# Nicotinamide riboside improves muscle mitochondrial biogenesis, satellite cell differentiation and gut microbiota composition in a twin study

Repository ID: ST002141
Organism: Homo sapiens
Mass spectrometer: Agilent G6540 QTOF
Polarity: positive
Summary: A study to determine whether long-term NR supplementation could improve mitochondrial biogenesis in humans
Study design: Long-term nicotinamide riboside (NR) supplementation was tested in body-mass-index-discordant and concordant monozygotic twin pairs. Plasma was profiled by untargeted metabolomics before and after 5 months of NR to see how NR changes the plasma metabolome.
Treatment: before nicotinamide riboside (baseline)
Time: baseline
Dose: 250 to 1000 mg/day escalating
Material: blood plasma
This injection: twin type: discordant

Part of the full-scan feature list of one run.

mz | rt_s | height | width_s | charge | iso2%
708.514 | 466 | 5.7e2 | 6 | - | -
229.198 | 467 | 4.8e2 | 23 | - | -
211.088 | 467 | 4.2e2 | 5 | - | -
137.071 | 467 | 4.1e2 | 6 | - | -
195.185 | 468 | 6.3e2 | 6 | - | -
644.498 | 468 | 3.9e2 | 5 | - | -
141.959 | 469 | 8.8e2 | 14 | - | -
199.143 | 469 | 6.0e2 | 5 | - | -
266.222 | 469 | 4.3e2 | 6 | - | -
212.145 | 469 | 6.5e2 | 11 | - | -
377.323 | 469 | 4.7e2 | 10 | - | -
497.422 | 469 | 4.4e2 | 13 | - | -
346.009 | 469 | 4.2e2 | 5 | - | -
196.144 | 469 | 3.9e2 | 4 | - | -
469.390 | 469 | 3.8e2 | 18 | - | -
279.160 | 470 | 5.1e2 | 18 | - | -
413.265 | 470 | 5.3e2 | 11 | - | -
214.252 | 470 | 3.7e2 | 5 | - | -
380.338 | 471 | 9.0e2 | 8 | 1 | -
156.077 | 471 | 5.9e2 | 6 | - | -
229.200 | 471 | 4.9e2 | 4 | - | -
600.470 | 472 | 5.6e2 | 14 | - | -
226.159 | 472 | 4.7e2 | 12 | - | -
226.180 | 473 | 5.8e2 | 20 | - | -
571.460 | 473 | 3.7e2 | 11 | - | -
428.339 | 474 | 6.9e2 | 13 | - | -
139.049 | 474 | 4.8e2 | 15 | - | -
322.286 | 474 | 5.8e2 | 16 | - | -
584.472 | 474 | 4.9e2 | 50 | - | -
316.320 | 475 | 4.7e2 | 44 | - | -
452.391 | 475 | 9.1e2 | 7 | - | -
262.888 | 476 | 4.9e2 | 8 | - | -
181.170 | 476 | 4.1e2 | 5 | - | -
382.880 | 477 | 1.7e3 | 3 | - | -
142.939 | 477 | 1.4e3 | 6 | - | -
424.363 | 477 | 1.0e3 | 48 | - | -
350.933 | 477 | 8.4e2 | 2 | - | -
483.408 | 477 | 5.6e2 | 32 | - | -
470.882 | 477 | 4.9e2 | 2 | - | -
202.998 | 477 | 4.7e2 | 10 | - | -
137.070 | 477 | 4.4e2 | 15 | - | -
103.050 | 477 | 4.3e2 | 24 | - | -
491.814 | 477 | 3.7e2 | 4 | - | -
256.174 | 477 | 3.7e2 | 6 | - | -
263.087 | 477 | 2.0e3 | 3 | - | -
366.910 | 477 | 1.2e3 | 2 | - | -
308.916 | 477 | 1.1e3 | 4 | - | -
350.325 | 477 | 9.9e2 | 12 | - | -
336.325 | 477 | 8.1e2 | 7 | - | -
675.674 | 477 | 6.5e2 | 12 | - | -
381.875 | 477 | 6.4e2 | 3 | - | -
502.830 | 477 | 6.2e2 | 3 | - | -
439.385 | 477 | 5.5e2 | 9 | - | -
266.223 | 477 | 5.5e2 | 10 | - | -
312.324 | 477 | 4.6e2 | 9 | - | -
277.198 | 477 | 4.6e2 | 4 | - | -
276.966 | 478 | 5.6e2 | 5 | - | -
279.157 | 478 | 4.6e2 | 4 | - | -
136.051 | 478 | 4.0e2 | 8 | - | -
235.095 | 478 | 6.0e2 | 3 | - | -
313.875 | 478 | 4.9e2 | 4 | - | -
289.292 | 478 | 4.2e2 | 10 | - | -
369.383 | 478 | 3.9e2 | 21 | - | -
358.094 | 478 | 3.8e2 | 11 | - | -
151.035 | 479 | 7.1e2 | 5 | - | -
119.089 | 480 | 1.4e3 | 14 | - | -
227.175 | 480 | 8.5e2 | 20 | - | -
392.795 | 480 | 4.5e2 | 5 | - | -
243.287 | 480 | 3.8e2 | 16 | - | -
146.079 | 480 | 3.7e2 | 5 | - | -
439.381 | 481 | 5.9e2 | 4 | - | -
658.509 | 481 | 4.8e2 | 54 | - | -
428.336 | 481 | 4.4e2 | 12 | - | -
199.141 | 481 | 3.8e2 | 7 | - | -
244.191 | 482 | 8.7e2 | 38 | - | -
111.055 | 482 | 5.2e2 | 6 | - | -
145.985 | 483 | 6.5e2 | 4 | - | -
237.234 | 483 | 6.0e2 | 4 | - | -
272.232 | 483 | 5.0e2 | 5 | - | -
419.315 | 483 | 3.7e2 | 4 | - | -
150.111 | 483 | 3.7e2 | 8 | - | -
394.165 | 483 | 1.0e3 | 7 | 1 | -
143.116 | 483 | 6.5e2 | 10 | - | -
226.158 | 484 | 4.5e2 | 9 | - | -
571.457 | 484 | 3.7e2 | 4 | - | -
114.055 | 485 | 5.7e2 | 9 | - | -
279.161 | 486 | 4.9e2 | 11 | - | -
384.402 | 486 | 5.5e2 | 31 | - | -
218.979 | 487 | 9.1e2 | 10 | - | -
229.200 | 487 | 5.7e2 | 9 | - | -
541.447 | 488 | 4.7e2 | 4 | - | -
112.039 | 488 | 4.2e2 | 28 | - | -
318.877 | 488 | 1.8e3 | 6 | - | -
64.015 | 488 | 1.5e3 | 12 | - | -
84.959 | 489 | 1.4e3 | 9 | - | -
385.903 | 489 | 1.4e3 | 3 | - | -
448.834 | 489 | 1.4e3 | 4 | - | -
282.905 | 489 | 1.2e3 | 10 | - | -
359.903 | 489 | 1.1e3 | 5 | - | -
344.876 | 489 | 9.6e2 | 4 | - | -
386.865 | 489 | 8.5e2 | 8 | - | -
552.791 | 489 | 6.8e2 | 4 | - | -
427.889 | 489 | 6.5e2 | 4 | - | -
614.481 | 489 | 6.0e2 | 6 | - | -
422.834 | 489 | 5.6e2 | 6 | - | -
474.836 | 489 | 4.9e2 | 4 | - | -
123.087 | 489 | 4.4e2 | 5 | - | -
516.821 | 489 | 8.2e2 | 3 | - | -
538.540 | 489 | 5.5e2 | 4 | - | -
123.055 | 489 | 5.2e2 | 21 | - | -
105.042 | 489 | 4.8e2 | 9 | - | -
103.050 | 489 | 4.2e2 | 7 | - | -
413.267 | 490 | 5.4e2 | 10 | - | -
391.865 | 490 | 4.5e2 | 4 | - | -
571.463 | 490 | 4.4e2 | 6 | - | -
279.157 | 490 | 3.7e2 | 3 | - | -
323.931 | 491 | 9.1e2 | 13 | - | -
307.912 | 491 | 6.1e2 | 14 | - | -
193.143 | 491 | 7.7e2 | 20 | - | -
336.322 | 491 | 7.2e2 | 31 | - | -
312.361 | 491 | 6.6e2 | 15 | - | -
193.973 | 492 | 8.0e2 | 13 | - | -
364.956 | 492 | 5.3e2 | 4 | - | -
256.945 | 492 | 4.3e2 | 6 | - | -
165.112 | 492 | 6.4e2 | 15 | - | -
395.356 | 492 | 5.6e2 | 26 | - | -
239.150 | 493 | 4.7e2 | 6 | - | -
157.170 | 493 | 4.3e2 | 15 | - | -
203.062 | 494 | 4.1e2 | 2 | - | -
271.917 | 494 | 4.8e2 | 20 | - | -
333.299 | 494 | 4.4e2 | 7 | - | -
235.000 | 495 | 1.4e3 | 21 | - | -
284.292 | 495 | 6.8e2 | 4 | - | -
152.947 | 495 | 6.0e2 | 15 | - | -
350.892 | 495 | 5.8e2 | 14 | - | -
245.914 | 495 | 5.1e2 | 12 | - | -
227.174 | 496 | 6.7e2 | 11 | - | -
239.081 | 496 | 4.5e2 | 13 | - | -
243.287 | 496 | 4.5e2 | 14 | - | -
354.931 | 496 | 4.9e2 | 4 | - | -
129.102 | 497 | 6.5e2 | 9 | - | -
707.487 | 497 | 4.3e2 | 13 | - | -
177.957 | 497 | 7.1e2 | 19 | - | -
527.433 | 497 | 5.9e2 | 12 | - | -
170.128 | 497 | 4.0e2 | 7 | - | -
139.050 | 497 | 3.7e2 | 20 | - | -
452.395 | 498 | 8.1e2 | 39 | - | -
168.123 | 498 | 6.3e2 | 35 | - | -
279.159 | 498 | 4.1e2 | 5 | - | -
226.179 | 499 | 7.5e2 | 12 | - | -
377.324 | 499 | 4.0e2 | 8 | - | -
419.319 | 499 | 3.7e2 | 4 | - | -
111.055 | 500 | 4.2e2 | 12 | - | -
212.146 | 500 | 5.4e2 | 5 | - | -
218.981 | 502 | 1.0e3 | 5 | - | -
227.176 | 502 | 6.4e2 | 13 | - | -
229.198 | 502 | 5.7e2 | 10 | - | -
307.914 | 502 | 3.9e2 | 7 | - | -
358.093 | 502 | 3.7e2 | 10 | - | -
614.483 | 502 | 5.9e2 | 18 | - | -
380.339 | 502 | 5.0e2 | 4 | - | -
114.090 | 503 | 4.4e2 | 6 | - | -
436.343 | 503 | 1.2e3 | 8 | - | -
503.959 | 503 | 8.1e2 | 3 | - | -
325.201 | 503 | 5.0e2 | 10 | - | -
272.232 | 503 | 5.0e2 | 13 | - | -
316.321 | 503 | 3.8e2 | 10 | - | -
378.981 | 504 | 1.1e3 | 4 | - | -
476.955 | 504 | 5.7e2 | 3 | - | -
600.469 | 504 | 4.4e2 | 18 | - | -
384.344 | 505 | 7.7e2 | 14 | - | -
104.070 | 505 | 8.8e2 | 7 | - | -
226.160 | 505 | 6.7e2 | 10 | - | -
115.086 | 505 | 3.8e2 | 4 | - | -
223.215 | 505 | 3.8e2 | 7 | - | -
151.037 | 506 | 3.9e2 | 5 | - | -
199.130 | 507 | 6.4e2 | 12 | - | -
193.144 | 507 | 6.2e2 | 5 | - | -
141.103 | 507 | 3.9e2 | 6 | - | -
145.076 | 508 | 5.0e2 | 8 | - | -
103.050 | 508 | 4.2e2 | 4 | - | -
334.306 | 508 | 3.8e2 | 7 | - | -
157.170 | 510 | 4.1e2 | 17 | - | -
358.368 | 510 | 3.9e2 | 10 | - | -
380.336 | 510 | 8.0e2 | 13 | - | -
237.231 | 511 | 6.9e2 | 4 | - | -
193.141 | 511 | 6.1e2 | 6 | - | -
271.914 | 511 | 4.4e2 | 7 | - | -
275.933 | 511 | 4.3e2 | 8 | - | -
177.957 | 512 | 6.3e2 | 4 | - | -
151.035 | 512 | 4.4e2 | 7 | - | -
333.299 | 512 | 3.9e2 | 9 | - | -
111.055 | 513 | 4.5e2 | 10 | - | -
90.935 | 513 | 5.2e2 | 27 | - | -
125.070 | 513 | 4.0e2 | 4 | - | -
156.113 | 513 | 3.7e2 | 9 | - | -
227.171 | 514 | 6.8e2 | 6 | - | -
322.286 | 514 | 4.2e2 | 11 | - | -
162.125 | 514 | 4.1e2 | 13 | - | -
213.197 | 516 | 5.2e2 | 6 | - | -
